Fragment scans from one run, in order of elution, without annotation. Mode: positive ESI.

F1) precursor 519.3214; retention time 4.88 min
519.3262,100
517.3161,27
517.2794,15
501.3062,17
483.2955,7
387.2383,8
359.2096,12
245.1397,10
227.1272,7
125.0952,8

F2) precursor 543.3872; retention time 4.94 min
543.3849,56
541.3643,50
541.3005,100
526.3793,44
511.3259,42
509.3007,64
508.3708,59
507.3671,98
507.3295,41
143.1054,39

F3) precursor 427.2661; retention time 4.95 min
425.2515,87
411.2806,46
411.2353,76
395.2769,71
394.2602,44
393.2672,100
377.2603,45
209.1522,45
127.1151,56
123.0786,43

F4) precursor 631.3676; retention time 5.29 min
629.3408,48
595.3417,78
445.2430,57
425.2517,42
415.2311,41
245.1398,44
227.1286,100
189.1136,58
163.1091,53
125.0947,65

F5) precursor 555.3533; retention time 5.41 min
555.3524,100
539.3562,37
539.3242,39
537.3408,51
399.2415,37
293.2160,33
227.1295,33
189.1136,33
183.1385,32
143.1063,45

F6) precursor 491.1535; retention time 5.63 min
476.1077,5
475.1072,20
371.0815,10
335.0981,8
334.0959,100
285.0621,5
160.9908,6
150.0621,6
149.0596,27
105.0331,19

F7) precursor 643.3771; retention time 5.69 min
337.1047,3
332.1502,12
316.1256,5
315.1229,51
150.0631,5
149.0595,100

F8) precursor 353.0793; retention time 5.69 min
353.0787,100
351.2500,30
351.2142,97
262.2250,23
261.2171,20
209.1219,18
193.1183,17
141.0911,18
137.1339,19
111.0797,30

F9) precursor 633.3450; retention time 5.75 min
631.4152,18
631.3448,19
630.4060,13
595.3500,15
453.2488,19
387.2353,14
338.1084,18
337.1040,100
319.2256,16
227.1269,34

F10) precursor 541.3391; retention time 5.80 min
541.3395,84
523.3510,42
505.3497,34
489.3600,47
399.2409,100
369.2280,44
353.2320,61
227.1279,72
189.1117,33
143.1061,36

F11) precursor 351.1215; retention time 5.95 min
351.1220,100
349.2034,11
333.2325,6
333.2071,10
253.2206,6
228.1776,6
205.1287,10
183.1189,8
133.0984,8
101.0595,9

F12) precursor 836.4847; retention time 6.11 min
833.5019,3
423.2232,4
422.2264,7
421.2249,43
385.2954,6
343.2753,4
342.2710,15
341.2673,100

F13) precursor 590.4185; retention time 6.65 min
590.4269,100
588.3875,16
574.4045,13
573.4014,30
399.2398,11
291.2324,24
247.2044,18
227.1250,13
177.1122,16
133.0849,25

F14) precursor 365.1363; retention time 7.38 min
365.1352,100
363.3075,6
349.2687,10
348.3188,13
347.3177,17
331.3073,5
283.1499,6
151.0930,8
147.1177,6
123.1181,6

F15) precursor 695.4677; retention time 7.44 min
693.4397,81
692.4508,43
678.4637,33
677.4633,85
508.3682,31
507.3641,53
415.2316,78
397.2248,33
227.1279,100
189.1119,29

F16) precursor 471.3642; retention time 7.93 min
471.3658,100
469.3533,23
455.3810,1
455.3491,2
451.3852,2
412.3339,1
321.2401,1
239.2333,2
213.1110,2
175.0967,5

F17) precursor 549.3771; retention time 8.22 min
549.3748,100
547.3951,15
546.3610,5
267.1218,3
259.1713,3
197.0803,3
179.0694,3
137.1342,3
133.0860,5
117.0928,3

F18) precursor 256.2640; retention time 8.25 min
256.2633,100
249.0391,4
241.1420,3
221.1522,4
197.1135,5
173.1072,4
163.0836,6
142.1255,5
141.0944,4
136.9933,5

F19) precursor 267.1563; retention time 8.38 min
267.1563,100
249.1441,4
211.0948,3
196.0100,3
163.1170,5
149.1375,3
149.0906,3
125.0578,4
110.0774,4
101.0613,4

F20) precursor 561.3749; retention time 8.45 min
561.3745,100
559.5155,3
559.3942,11
319.2250,2
313.2743,2
305.1363,2
263.1622,6
249.1098,4
157.1187,2
124.9959,2

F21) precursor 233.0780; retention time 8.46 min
233.0781,100
216.1283,9
191.1299,10
181.1287,13
179.1116,11
173.0750,8
171.1016,11
165.0945,10
133.0776,10

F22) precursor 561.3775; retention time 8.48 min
561.3755,100
559.5182,15
559.3950,20
362.2874,3
263.1590,11
259.1287,4
249.1077,5
125.0587,4
124.9988,5
103.0431,4

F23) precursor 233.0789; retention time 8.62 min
233.0798,100
217.1512,12
217.1064,14
185.8923,12
134.0569,10
107.9650,8
107.0884,9

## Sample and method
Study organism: Homo sapiens
Mass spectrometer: maXis
Preparation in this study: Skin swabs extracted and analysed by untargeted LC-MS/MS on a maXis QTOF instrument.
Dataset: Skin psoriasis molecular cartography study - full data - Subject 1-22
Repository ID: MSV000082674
